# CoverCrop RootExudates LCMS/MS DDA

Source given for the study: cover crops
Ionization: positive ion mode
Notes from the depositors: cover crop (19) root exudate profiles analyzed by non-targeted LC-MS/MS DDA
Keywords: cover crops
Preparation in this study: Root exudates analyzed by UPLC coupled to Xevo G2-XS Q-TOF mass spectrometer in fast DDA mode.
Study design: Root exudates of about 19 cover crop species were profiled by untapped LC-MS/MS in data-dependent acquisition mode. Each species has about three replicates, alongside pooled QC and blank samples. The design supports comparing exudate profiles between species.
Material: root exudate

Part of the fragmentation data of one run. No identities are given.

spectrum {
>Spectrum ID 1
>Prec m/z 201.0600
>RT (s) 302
#m/z (Th),abundance %
186.0702,41
165.0727,31
160.0510,38
158.0710,100
157.0674,55
153.0716,48
145.0648,45
127.0570,48
115.0547,59
91.0563,30
}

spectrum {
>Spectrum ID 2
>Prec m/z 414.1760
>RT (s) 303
#m/z (Th),abundance %
414.1799,47
406.1860,90
343.3153,48
327.2389,51
323.2422,78
277.1214,39
265.1065,38
219.1667,61
207.0689,85
114.0955,100
}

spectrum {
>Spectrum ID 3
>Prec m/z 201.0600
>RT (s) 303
#m/z (Th),abundance %
186.0685,31
160.0543,50
158.0737,100
157.0647,26
145.1035,38
144.0580,21
131.0489,33
130.0806,30
129.0744,31
115.0550,40
}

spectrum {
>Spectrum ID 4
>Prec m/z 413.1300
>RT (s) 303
#m/z (Th),abundance %
373.1373,19
268.2195,20
227.1818,24
213.2024,35
196.1688,44
182.1578,20
149.0229,20
140.0717,19
114.0986,30
114.0903,100
}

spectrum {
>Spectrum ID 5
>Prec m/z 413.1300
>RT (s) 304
#m/z (Th),abundance %
395.1969,36
326.2836,41
277.0775,41
268.7238,46
228.1664,36
213.1969,31
155.1288,40
148.1201,31
114.0956,100
114.0885,86
}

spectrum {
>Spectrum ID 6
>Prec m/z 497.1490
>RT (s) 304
#m/z (Th),abundance %
448.2953,23
429.1217,26
389.7493,41
356.1187,57
323.9608,28
277.1808,27
268.2187,23
215.0645,100
207.0699,33
135.0884,37
}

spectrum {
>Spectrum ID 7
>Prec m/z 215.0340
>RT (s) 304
#m/z (Th),abundance %
200.1420,85
200.1306,77
186.1248,100
172.1120,65
160.1153,78
131.0877,42
129.0318,58
127.0362,51
116.0607,45
77.0406,54
}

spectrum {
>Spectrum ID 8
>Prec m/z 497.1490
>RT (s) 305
#m/z (Th),abundance %
479.1661,47
323.2614,75
320.1870,56
318.6582,37
240.0674,37
215.0564,100
211.1526,40
203.1172,48
156.1442,46
135.0797,54
}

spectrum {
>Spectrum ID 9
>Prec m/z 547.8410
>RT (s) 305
#m/z (Th),abundance %
530.3195,69
483.8409,78
479.3567,70
457.6996,67
428.9724,75
426.7245,100
410.2934,94
305.1484,67
276.2004,86
273.0806,66
}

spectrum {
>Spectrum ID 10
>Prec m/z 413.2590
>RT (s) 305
#m/z (Th),abundance %
395.2046,33
326.2800,27
220.1835,24
212.1784,39
210.1509,100
182.1480,16
175.1527,20
114.0957,71
114.0865,18
100.1124,41
}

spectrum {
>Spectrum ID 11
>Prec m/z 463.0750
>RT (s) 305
#m/z (Th),abundance %
446.2423,79
406.2394,86
376.0737,100
375.0771,61
324.7545,84
287.2032,63
239.1584,69
235.0716,59
228.1626,89
114.0904,83
}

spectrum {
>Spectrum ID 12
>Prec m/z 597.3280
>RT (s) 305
#m/z (Th),abundance %
530.7238,100
509.1865,50
432.1818,54
424.9767,45
275.0699,47
162.9791,43
}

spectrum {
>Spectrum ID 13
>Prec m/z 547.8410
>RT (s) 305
#m/z (Th),abundance %
464.2138,59
368.2653,62
341.2312,100
240.9393,85
145.0558,87
114.0888,66
}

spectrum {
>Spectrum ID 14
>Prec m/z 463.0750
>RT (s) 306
#m/z (Th),abundance %
324.7656,51
313.1887,28
246.1905,30
227.0546,34
226.1554,41
210.1621,86
210.1473,100
209.1683,31
155.1319,64
149.0265,53
}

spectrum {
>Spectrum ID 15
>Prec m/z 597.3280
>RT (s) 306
#m/z (Th),abundance %
576.8929,77
455.5240,100
207.9582,88
}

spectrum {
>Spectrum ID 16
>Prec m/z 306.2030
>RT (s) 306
#m/z (Th),abundance %
289.1577,8
289.1349,8
249.1219,7
249.1059,9
217.1180,15
215.1848,17
214.1791,62
207.0957,9
91.0554,100
91.0501,25
}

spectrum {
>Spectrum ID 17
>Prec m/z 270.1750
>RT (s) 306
#m/z (Th),abundance %
270.1765,30
171.0558,57
156.1011,75
142.1228,31
115.1179,17
114.0929,100
100.1159,22
99.0810,21
97.1007,17
83.0882,22
}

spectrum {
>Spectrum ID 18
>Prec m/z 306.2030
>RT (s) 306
#m/z (Th),abundance %
289.1477,33
288.1490,16
249.1101,36
247.1064,17
214.1802,15
189.0089,59
188.9990,15
114.1007,25
107.0664,16
91.0541,100
}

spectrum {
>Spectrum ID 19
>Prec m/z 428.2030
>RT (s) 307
#m/z (Th),abundance %
428.2008,100
363.1546,68
329.0793,53
282.2256,33
265.1135,34
227.1793,34
209.1674,85
164.0448,32
131.0743,51
87.0472,54
}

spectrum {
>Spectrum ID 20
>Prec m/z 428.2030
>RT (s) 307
#m/z (Th),abundance %
387.1870,40
266.2129,48
244.1279,30
210.1605,57
210.1519,100
209.0791,34
182.1244,48
114.0917,87
}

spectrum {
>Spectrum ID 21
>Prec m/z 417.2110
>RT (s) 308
#m/z (Th),abundance %
417.2141,36
253.0811,14
209.0461,13
207.0678,17
177.1092,17
149.0223,14
144.0756,26
133.0863,100
122.0700,26
89.0620,83
}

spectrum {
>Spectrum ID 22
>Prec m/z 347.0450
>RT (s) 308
#m/z (Th),abundance %
307.1550,45
265.1573,15
230.0566,20
229.0537,26
207.0792,25
207.0697,30
207.0591,16
171.0075,23
149.0336,32
149.0230,100
}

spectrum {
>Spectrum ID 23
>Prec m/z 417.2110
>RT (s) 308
#m/z (Th),abundance %
417.2077,44
386.1577,15
207.0760,20
198.1456,15
177.1144,26
149.0195,22
133.0867,100
114.1017,16
89.0664,42
89.0572,52
}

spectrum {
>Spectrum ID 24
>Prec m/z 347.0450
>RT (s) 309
#m/z (Th),abundance %
307.1535,45
229.0523,42
221.1321,20
207.0761,23
207.0643,68
195.1232,19
183.0780,23
149.0269,100
149.0173,69
147.9723,18
}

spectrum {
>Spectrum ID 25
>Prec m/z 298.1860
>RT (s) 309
#m/z (Th),abundance %
284.1991,2
283.1931,15
217.1427,13
216.1393,100
202.1158,3
201.1169,27
122.0960,41
107.0757,4
}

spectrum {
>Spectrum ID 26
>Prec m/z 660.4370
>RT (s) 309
#m/z (Th),abundance %
546.1703,100
538.7682,75
394.1149,75
298.1757,75
}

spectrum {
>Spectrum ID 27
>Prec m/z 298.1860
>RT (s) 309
#m/z (Th),abundance %
283.2075,3
283.1940,9
217.1442,6
216.1395,100
201.1146,17
123.1018,5
122.0974,29
107.0783,3
107.0697,2
}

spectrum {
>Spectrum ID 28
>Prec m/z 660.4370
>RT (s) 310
#m/z (Th),abundance %
82.0735,100
}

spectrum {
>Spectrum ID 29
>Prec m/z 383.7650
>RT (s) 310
#m/z (Th),abundance %
227.1958,11
212.1773,22
210.1548,12
209.1705,24
196.1755,28
166.1225,15
155.1278,16
115.0964,13
114.1008,24
114.0914,100
}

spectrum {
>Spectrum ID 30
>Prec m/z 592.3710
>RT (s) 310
#m/z (Th),abundance %
575.3751,30
464.8337,11
464.3449,11
195.1251,9
177.1104,28
133.0855,100
114.0920,9
99.0836,10
89.0659,13
89.0596,10
}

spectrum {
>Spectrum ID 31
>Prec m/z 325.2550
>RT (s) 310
#m/z (Th),abundance %
294.1152,8
243.1229,11
243.0638,12
226.1806,40
209.1784,6
208.1692,100
190.1294,6
121.1005,7
112.1123,7
112.0392,6
}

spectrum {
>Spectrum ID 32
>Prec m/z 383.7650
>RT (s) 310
#m/z (Th),abundance %
326.2888,14
277.0960,17
220.1886,19
213.1997,22
209.1729,16
204.9909,14
196.1720,41
155.1302,54
114.0990,80
114.0910,100
}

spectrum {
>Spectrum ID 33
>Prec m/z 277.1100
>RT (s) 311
#m/z (Th),abundance %
260.1954,37
227.1922,40
220.1129,28
201.0469,100
195.0371,43
163.0641,33
150.0585,25
137.0710,27
114.0935,27
105.0329,48
}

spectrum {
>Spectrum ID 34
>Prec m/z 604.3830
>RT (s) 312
#m/z (Th),abundance %
540.8737,9
376.1977,44
359.1930,6
358.1883,21
340.1739,7
232.1552,10
187.0631,6
173.1328,10
172.1343,100
114.0939,7
}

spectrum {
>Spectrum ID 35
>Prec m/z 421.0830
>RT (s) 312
#m/z (Th),abundance %
381.2596,5
266.1061,8
265.1065,100
229.0582,7
208.0680,6
207.0824,6
207.0665,41
189.0569,6
155.1124,6
149.0231,12
}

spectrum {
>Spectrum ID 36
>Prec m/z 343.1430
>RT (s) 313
#m/z (Th),abundance %
297.1659,77
297.0950,45
261.1711,59
220.9644,42
220.9512,93
208.1390,44
204.9829,100
135.0813,57
121.0658,48
100.1177,51
}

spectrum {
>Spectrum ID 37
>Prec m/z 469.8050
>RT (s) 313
#m/z (Th),abundance %
341.2537,29
324.7607,59
276.7206,24
268.2113,26
245.1950,39
228.1623,24
210.1464,46
196.1765,24
155.1299,30
114.0934,100
}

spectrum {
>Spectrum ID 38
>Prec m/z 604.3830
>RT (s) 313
#m/z (Th),abundance %
376.1983,50
359.1974,5
358.1893,33
340.1792,6
232.1554,11
214.1477,5
173.1378,13
172.1342,100
145.0513,5
127.0427,6
}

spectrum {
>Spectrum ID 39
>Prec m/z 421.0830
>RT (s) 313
#m/z (Th),abundance %
378.2507,6
363.1859,11
305.1054,7
265.1073,100
257.1770,6
207.0783,9
207.0662,45
189.0536,6
149.0274,9
149.0210,7
}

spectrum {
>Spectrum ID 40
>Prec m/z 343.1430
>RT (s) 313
#m/z (Th),abundance %
284.1096,63
281.1501,59
280.1899,55
271.1486,79
220.9560,84
215.1199,59
182.1539,55
176.9651,71
149.0289,64
121.0343,100
}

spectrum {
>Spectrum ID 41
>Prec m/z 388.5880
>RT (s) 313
#m/z (Th),abundance %
228.1573,25
227.1797,18
210.1512,21
209.1618,19
196.1681,30
182.1560,22
148.1269,20
114.0972,54
114.0894,100
96.0877,24
}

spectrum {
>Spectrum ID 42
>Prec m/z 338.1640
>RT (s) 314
#m/z (Th),abundance %
333.1988,16
294.1337,13
259.1505,11
257.1307,100
257.1167,23
256.1348,17
238.0528,15
223.0987,11
149.0999,16
112.1131,17
}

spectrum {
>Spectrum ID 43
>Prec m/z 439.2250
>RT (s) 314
#m/z (Th),abundance %
439.2268,100
350.1051,38
348.1126,31
227.1782,46
177.1117,50
172.1303,31
133.0869,88
114.0995,36
114.0910,52
89.0628,60
}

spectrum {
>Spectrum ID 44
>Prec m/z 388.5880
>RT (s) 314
#m/z (Th),abundance %
326.2991,11
326.2786,20
262.1070,12
213.1981,17
210.1481,18
196.1675,21
187.0880,12
155.1289,19
148.1197,15
114.0929,100
}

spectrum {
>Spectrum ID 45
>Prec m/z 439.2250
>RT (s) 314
#m/z (Th),abundance %
351.1449,15
339.2352,19
326.2825,23
221.1447,32
210.1527,15
144.0756,15
133.0956,17
133.0841,88
114.0908,64
89.0603,100
}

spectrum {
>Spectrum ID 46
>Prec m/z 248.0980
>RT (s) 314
#m/z (Th),abundance %
150.0273,2
149.0225,100
148.0467,17
148.0376,33
131.0328,4
130.0282,46
121.0319,9
121.0238,6
83.0878,4
65.0410,2
}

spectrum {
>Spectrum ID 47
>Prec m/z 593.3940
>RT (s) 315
#m/z (Th),abundance %
521.8676,37
521.3721,100
520.8704,69
465.3435,35
464.8293,75
464.3291,64
408.2890,47
407.7951,42
228.1612,60
114.0938,34
}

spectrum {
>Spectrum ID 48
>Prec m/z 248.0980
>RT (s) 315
#m/z (Th),abundance %
150.0299,5
149.0479,4
149.0235,100
148.0397,38
130.0360,10
130.0292,41
121.0326,5
121.0244,4
102.0365,3
93.0357,3
}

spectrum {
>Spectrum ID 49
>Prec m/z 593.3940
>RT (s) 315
#m/z (Th),abundance %
584.9095,35
528.3608,38
522.3932,31
522.3701,57
521.8695,87
521.3929,44
521.3663,100
520.8807,49
464.8238,95
464.3379,31
}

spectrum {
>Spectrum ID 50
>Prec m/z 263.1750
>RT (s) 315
#m/z (Th),abundance %
246.1904,6
182.1305,5
182.0812,8
181.1341,100
164.1144,22
164.1062,18
146.0991,5
100.0581,9
99.0619,41
99.0550,68
}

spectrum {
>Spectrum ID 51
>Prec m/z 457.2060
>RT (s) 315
#m/z (Th),abundance %
443.0674,38
428.7268,93
428.2271,100
417.1889,50
407.2256,43
402.0040,66
295.1048,42
229.1932,43
220.0984,45
114.0950,38
}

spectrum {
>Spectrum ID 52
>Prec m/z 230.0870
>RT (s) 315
#m/z (Th),abundance %
215.0660,7
214.1574,9
161.1072,7
157.1057,7
148.0386,49
130.0388,27
130.0290,100
102.0416,10
102.0301,10
83.0877,17
}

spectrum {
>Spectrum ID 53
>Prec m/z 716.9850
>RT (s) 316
#m/z (Th),abundance %
669.3853,84
664.8320,69
648.9232,71
612.9606,57
588.4743,60
481.2627,97
455.2520,51
439.0907,100
344.1586,49
240.1197,76
}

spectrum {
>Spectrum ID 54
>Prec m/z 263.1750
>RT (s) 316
#m/z (Th),abundance %
182.1462,4
182.1347,6
181.1347,100
164.1075,24
160.1244,3
148.1200,3
146.0991,4
107.0925,2
100.0608,6
99.0571,88
}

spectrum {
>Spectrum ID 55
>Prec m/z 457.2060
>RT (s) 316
#m/z (Th),abundance %
440.2745,22
440.2563,26
429.2423,33
428.7293,34
428.2450,22
428.2253,100
404.2638,71
227.1724,26
157.0607,24
149.0346,40
}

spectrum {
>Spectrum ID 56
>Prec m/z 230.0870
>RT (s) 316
#m/z (Th),abundance %
214.1611,23
174.1277,11
173.1179,10
170.1527,12
170.1042,13
161.1197,11
148.0441,56
146.1017,11
130.0282,100
122.0599,8
}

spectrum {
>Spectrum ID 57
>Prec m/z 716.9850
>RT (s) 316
#m/z (Th),abundance %
716.9940,100
715.2196,1
711.5363,1
695.0425,1
662.4706,1
623.3884,1
540.0201,1
525.0221,1
}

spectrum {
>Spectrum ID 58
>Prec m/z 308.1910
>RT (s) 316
#m/z (Th),abundance %
291.2164,15
290.2113,100
262.2190,9
179.1310,3
}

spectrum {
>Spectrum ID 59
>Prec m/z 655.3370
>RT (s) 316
#m/z (Th),abundance %
638.4652,59
637.4823,79
637.4535,57
582.3560,54
551.7683,72
455.3385,100
425.6627,57
349.1418,70
298.0884,67
229.1532,60
}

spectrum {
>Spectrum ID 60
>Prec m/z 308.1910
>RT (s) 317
#m/z (Th),abundance %
291.2138,11
290.2119,100
263.2216,2
262.2166,9
179.1289,3
136.0750,2
}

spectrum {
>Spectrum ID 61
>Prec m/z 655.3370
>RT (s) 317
#m/z (Th),abundance %
650.5978,100
637.4823,84
609.9243,98
575.0844,48
524.3995,52
445.1113,48
346.1658,53
342.2541,80
227.1849,58
227.0309,48
}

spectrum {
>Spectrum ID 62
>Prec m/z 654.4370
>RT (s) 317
#m/z (Th),abundance %
654.4314,100
637.4717,16
636.4776,6
636.4501,7
523.3909,12
413.3411,10
404.2999,6
396.3214,4
341.2418,10
115.9070,4
}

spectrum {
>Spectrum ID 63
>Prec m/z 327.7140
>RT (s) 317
#m/z (Th),abundance %
322.2566,7
310.2009,7
230.2323,11
196.1691,11
148.1293,12
148.1193,11
115.0962,9
114.0915,100
100.1118,10
79.0553,7
}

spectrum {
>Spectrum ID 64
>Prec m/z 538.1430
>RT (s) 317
#m/z (Th),abundance %
377.1110,13
376.1116,100
305.1591,3
227.2184,2
217.1144,3
}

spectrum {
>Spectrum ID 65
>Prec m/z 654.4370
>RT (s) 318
#m/z (Th),abundance %
654.4346,100
637.4861,9
637.4569,18
636.4924,8
636.4744,28
523.3946,8
397.3052,9
396.3234,7
345.1357,8
341.2626,9
}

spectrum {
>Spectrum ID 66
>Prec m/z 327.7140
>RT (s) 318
#m/z (Th),abundance %
227.1744,15
213.1992,8
196.1708,13
166.1241,10
155.1354,6
148.1302,6
148.1183,14
138.1313,9
114.0923,100
100.1148,11
}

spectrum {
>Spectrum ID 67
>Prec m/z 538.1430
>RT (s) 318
#m/z (Th),abundance %
437.8426,5
432.4766,4
418.1351,5
408.7809,7
395.2587,3
377.1261,5
377.1144,12
376.1136,100
227.2147,4
210.1906,4
}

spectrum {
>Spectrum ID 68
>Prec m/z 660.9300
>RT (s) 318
#m/z (Th),abundance %
643.8807,66
635.4566,81
597.4311,62
568.1198,69
474.2195,66
361.1848,65
345.1665,100
}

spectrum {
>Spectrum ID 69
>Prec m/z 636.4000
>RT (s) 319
#m/z (Th),abundance %
636.4041,48
619.3969,64
275.1883,24
239.1544,28
231.1729,34
177.1137,47
133.0947,47
133.0845,100
89.0664,30
89.0591,49
}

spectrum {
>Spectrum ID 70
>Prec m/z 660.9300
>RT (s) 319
#m/z (Th),abundance %
616.2008,98
562.1028,97
427.1710,100
}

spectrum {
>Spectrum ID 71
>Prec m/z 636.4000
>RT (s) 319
#m/z (Th),abundance %
619.3899,16
496.2666,15
398.3040,14
231.1536,21
187.1369,17
177.1161,33
133.0936,32
133.0846,100
99.0796,17
89.0611,17
}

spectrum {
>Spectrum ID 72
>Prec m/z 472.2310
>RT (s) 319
#m/z (Th),abundance %
472.2555,100
}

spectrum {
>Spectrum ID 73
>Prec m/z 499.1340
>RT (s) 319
#m/z (Th),abundance %
457.1660,3
456.1731,17
455.1689,100
437.1621,10
414.1672,3
413.1754,4
413.1568,18
271.0509,12
271.0395,14
227.0544,14
}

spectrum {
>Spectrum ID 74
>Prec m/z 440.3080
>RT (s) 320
#m/z (Th),abundance %
338.1635,11
337.1429,18
279.2090,16
268.2157,9
243.1009,64
227.1836,20
212.1749,16
210.1477,17
209.1633,14
114.0922,100
}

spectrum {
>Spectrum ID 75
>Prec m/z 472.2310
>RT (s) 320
#m/z (Th),abundance %
472.2551,100
}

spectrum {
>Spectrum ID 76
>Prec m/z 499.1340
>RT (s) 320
#m/z (Th),abundance %
456.1790,17
456.1603,7
455.1682,100
414.1576,7
413.1575,33
283.0505,3
271.0455,27
271.0345,8
227.0567,9
128.0792,5
}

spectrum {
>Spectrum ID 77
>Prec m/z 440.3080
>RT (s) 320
#m/z (Th),abundance %
337.1571,19
337.1444,27
337.1340,13
268.2173,15
266.2287,18
243.1017,100
209.1723,14
196.1721,20
114.1010,16
114.0912,73
}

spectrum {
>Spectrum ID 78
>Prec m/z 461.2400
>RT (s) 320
#m/z (Th),abundance %
461.2340,42
321.0898,12
220.1959,13
196.1621,10
177.1112,22
166.0905,18
144.0775,59
133.0864,100
89.0619,66
89.0557,11
}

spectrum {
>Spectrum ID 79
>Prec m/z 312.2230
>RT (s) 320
#m/z (Th),abundance %
230.1737,7
213.1704,7
212.1665,47
195.1544,15
194.1555,100
176.1361,4
158.0713,8
135.0818,5
121.1050,4
114.0990,5
}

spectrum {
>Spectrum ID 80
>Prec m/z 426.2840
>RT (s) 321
#m/z (Th),abundance %
340.2615,17
326.2836,15
322.2489,21
276.7284,25
268.2189,20
209.1689,17
196.1675,27
148.1217,16
114.1012,18
114.0913,100
}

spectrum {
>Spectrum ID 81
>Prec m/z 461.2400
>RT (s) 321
#m/z (Th),abundance %
461.2455,39
204.1677,31
177.1157,30
160.0833,32
144.0797,35
133.0919,100
133.0821,91
125.1012,35
112.1158,31
89.0598,97
}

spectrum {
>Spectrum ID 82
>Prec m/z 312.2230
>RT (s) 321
#m/z (Th),abundance %
230.1761,7
212.1652,29
195.1627,7
194.1546,100
166.1580,6
135.0756,8
134.1100,8
131.0864,9
115.0606,7
110.0959,6
}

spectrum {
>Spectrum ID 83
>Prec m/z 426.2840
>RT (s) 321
#m/z (Th),abundance %
276.7332,13
268.2176,18
226.1969,12
220.1844,20
210.1462,11
209.1661,19
196.1808,11
155.1314,18
114.1053,13
114.0936,100
}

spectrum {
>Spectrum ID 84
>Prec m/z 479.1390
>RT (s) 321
#m/z (Th),abundance %
471.2918,16
421.1230,15
273.0965,15
266.1280,23
265.1041,100
255.0888,14
208.0681,11
207.0699,47
179.0292,22
149.0275,37
}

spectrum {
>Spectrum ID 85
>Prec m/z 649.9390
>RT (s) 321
#m/z (Th),abundance %
649.9373,100
641.9658,54
641.4481,60
640.9499,61
578.4041,40
577.9073,39
577.4206,33
521.8671,29
521.3779,64
520.8730,40
}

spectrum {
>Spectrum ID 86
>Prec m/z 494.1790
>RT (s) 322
#m/z (Th),abundance %
477.3011,16
231.0536,17
145.0548,26
135.0802,30
127.0415,100
109.0311,17
108.0490,13
105.0169,34
97.1078,12
85.0320,41
}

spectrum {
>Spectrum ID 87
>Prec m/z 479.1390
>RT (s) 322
#m/z (Th),abundance %
479.1412,54
421.1146,28
273.0933,31
272.0946,31
265.1060,98
207.0663,100
179.0371,28
152.0551,25
149.0229,32
114.0943,37
}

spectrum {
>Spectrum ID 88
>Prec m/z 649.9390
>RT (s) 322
#m/z (Th),abundance %
641.9462,45
641.4464,62
578.4105,46
577.9230,44
577.9033,100
577.4185,41
521.8665,36
521.3832,47
520.8717,33
464.8235,44
}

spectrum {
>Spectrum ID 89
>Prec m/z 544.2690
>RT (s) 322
#m/z (Th),abundance %
317.1826,11
316.1753,100
298.1662,8
280.1511,10
234.0986,6
187.0666,3
172.1342,22
145.0507,10
127.0464,4
112.1132,68
}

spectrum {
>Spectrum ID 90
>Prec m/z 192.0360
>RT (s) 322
#m/z (Th),abundance %
133.0520,15
132.0443,22
118.0617,12
117.0561,100
116.0515,58
105.0565,19
104.0504,60
90.0439,12
89.0421,17
89.0367,10
}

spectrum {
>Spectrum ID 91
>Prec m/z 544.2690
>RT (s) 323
#m/z (Th),abundance %
317.1798,9
316.1760,100
298.1661,9
280.1558,9
234.0992,5
187.0612,8
172.1345,19
145.0510,10
127.0394,5
112.1125,54
}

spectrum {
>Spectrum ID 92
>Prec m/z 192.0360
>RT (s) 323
#m/z (Th),abundance %
144.0441,9
133.0536,11
132.0420,11
117.0578,100
116.0511,34
105.0577,15
104.0497,38
90.0479,13
89.0438,13
89.0379,18
}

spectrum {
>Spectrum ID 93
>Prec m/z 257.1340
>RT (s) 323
#m/z (Th),abundance %
242.1420,10
176.0895,6
175.0868,89
161.0659,6
160.0632,100
148.0760,8
146.0602,4
133.0526,2
}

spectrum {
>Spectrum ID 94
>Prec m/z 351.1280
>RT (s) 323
#m/z (Th),abundance %
293.1389,6
214.1134,7
203.0539,10
202.0506,71
168.1028,100
132.0532,6
115.0759,9
112.1128,11
100.0396,100
69.0701,14
}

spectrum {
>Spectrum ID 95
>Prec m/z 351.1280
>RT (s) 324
#m/z (Th),abundance %
226.1022,7
214.1113,8
203.0620,9
202.0509,64
182.1553,13
174.0532,6
168.1018,56
141.1143,7
114.0906,9
100.0407,100
}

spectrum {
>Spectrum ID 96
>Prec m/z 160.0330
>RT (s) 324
#m/z (Th),abundance %
142.0487,13
141.0452,100
133.0526,44
132.0685,25
131.0598,7
115.0451,11
114.0361,19
106.0614,7
105.0580,82
104.0494,84
}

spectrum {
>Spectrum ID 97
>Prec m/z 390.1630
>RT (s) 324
#m/z (Th),abundance %
229.0498,21
226.0784,37
226.0669,27
209.0413,22
191.0330,29
180.0668,100
162.0619,36
119.0934,25
114.1000,34
112.1107,30
}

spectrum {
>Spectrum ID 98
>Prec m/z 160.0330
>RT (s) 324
#m/z (Th),abundance %
142.0555,7
142.0468,9
141.0451,94
133.0530,56
132.0717,9
132.0647,7
131.0620,17
114.0343,28
105.0573,95
104.0493,100
}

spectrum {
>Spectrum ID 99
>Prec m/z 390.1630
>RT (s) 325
#m/z (Th),abundance %
226.0715,17
209.0410,38
208.0642,13
204.1152,14
180.0717,21
180.0617,18
175.0494,14
121.1076,15
114.0988,15
112.1105,100
}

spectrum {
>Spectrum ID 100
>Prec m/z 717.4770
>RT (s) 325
#m/z (Th),abundance %
717.4859,100
619.4706,1
}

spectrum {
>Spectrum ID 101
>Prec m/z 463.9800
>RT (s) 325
#m/z (Th),abundance %
386.3089,25
333.2711,16
324.7612,35
268.2116,38
265.1106,23
213.1955,16
210.1499,26
196.1748,38
179.0827,15
114.0915,100
}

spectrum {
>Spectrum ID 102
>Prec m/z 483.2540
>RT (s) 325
#m/z (Th),abundance %
323.2285,26
210.1122,29
188.1075,28
177.1104,40
166.0881,41
144.0731,27
133.0870,100
114.0936,30
89.0664,61
89.0586,76
}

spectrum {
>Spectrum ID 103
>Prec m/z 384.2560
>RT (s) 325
#m/z (Th),abundance %
309.2560,22
227.1746,14
220.1844,10
213.2014,11
210.1525,19
196.1719,39
155.1312,30
114.0992,45
114.0922,100
96.0868,13
}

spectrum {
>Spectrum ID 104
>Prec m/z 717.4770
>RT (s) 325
#m/z (Th),abundance %
717.4863,100
717.3218,1
717.0111,1
}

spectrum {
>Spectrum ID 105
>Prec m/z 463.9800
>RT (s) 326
#m/z (Th),abundance %
446.3528,22
341.2412,20
333.2672,21
324.7548,25
276.7288,28
268.2156,43
251.0913,30
241.1614,19
155.1262,17
114.0944,100
}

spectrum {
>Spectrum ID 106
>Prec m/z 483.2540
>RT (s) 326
#m/z (Th),abundance %
483.2591,36
323.2525,22
285.7452,41
177.1158,46
177.1078,29
166.0869,17
144.0787,48
133.0866,100
114.0930,46
89.0587,49
}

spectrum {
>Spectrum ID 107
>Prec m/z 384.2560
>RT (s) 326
#m/z (Th),abundance %
341.2460,6
322.2495,8
220.1858,8
213.1983,13
210.1493,10
196.1717,14
166.1214,6
155.1310,16
135.0830,6
114.0926,100
}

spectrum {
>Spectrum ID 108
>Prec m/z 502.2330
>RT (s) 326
#m/z (Th),abundance %
502.2282,86
473.2495,54
467.3293,71
438.2879,58
421.7628,100
403.1836,68
355.2157,87
339.0620,78
224.1729,87
114.0902,49
}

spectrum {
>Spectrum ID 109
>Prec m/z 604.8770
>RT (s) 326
#m/z (Th),abundance %
567.2941,100
467.3258,78
124.1161,78
}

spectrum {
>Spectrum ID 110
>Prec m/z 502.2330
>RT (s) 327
#m/z (Th),abundance %
460.2275,58
451.2598,51
444.1870,52
404.6698,47
355.1370,60
349.0187,68
210.1536,51
159.1192,100
131.1173,57
94.9267,53
}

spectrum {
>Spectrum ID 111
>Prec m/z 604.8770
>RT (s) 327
#m/z (Th),abundance %
564.5243,49
547.0596,42
541.8505,100
540.9125,36
528.3676,59
469.2835,40
422.1443,31
398.2392,35
390.3117,39
297.1065,39
}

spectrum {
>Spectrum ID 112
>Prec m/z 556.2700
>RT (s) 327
#m/z (Th),abundance %
329.1791,11
328.1982,10
328.1763,100
310.1666,12
292.1607,15
184.1413,20
184.1292,16
166.1278,7
124.1132,57
112.1121,7
}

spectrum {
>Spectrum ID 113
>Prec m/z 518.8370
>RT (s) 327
#m/z (Th),abundance %
502.3479,51
450.2894,51
419.1814,47
407.2538,100
385.1962,66
337.2084,63
282.6929,88
237.1608,59
224.1293,49
114.0864,57
}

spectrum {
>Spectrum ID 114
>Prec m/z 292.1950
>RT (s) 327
#m/z (Th),abundance %
275.2370,2
275.2210,16
274.2172,100
246.2224,15
176.1532,2
176.1425,2
163.1403,3
120.0825,5
}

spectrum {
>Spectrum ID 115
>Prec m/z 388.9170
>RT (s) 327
#m/z (Th),abundance %
214.1881,22
210.1525,16
209.0569,18
182.1570,20
180.0628,26
157.0159,14
148.1267,14
115.0911,16
114.0939,100
114.0867,29
}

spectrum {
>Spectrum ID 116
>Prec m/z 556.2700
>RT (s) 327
#m/z (Th),abundance %
329.1878,8
329.1726,6
328.1761,100
310.1677,25
292.1550,11
184.1364,35
166.1251,10
124.1185,11
124.1105,10
112.1120,5
}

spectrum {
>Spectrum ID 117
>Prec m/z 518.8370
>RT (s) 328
#m/z (Th),abundance %
451.0181,49
446.8600,62
445.2564,47
360.2163,67
353.1559,42
314.7179,63
275.2185,62
267.1546,48
156.1077,41
114.0913,100
}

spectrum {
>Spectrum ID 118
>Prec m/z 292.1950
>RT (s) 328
#m/z (Th),abundance %
275.2217,12
274.2165,100
247.2244,3
246.2220,9
176.1424,4
164.1425,2
163.1349,4
120.0823,5
}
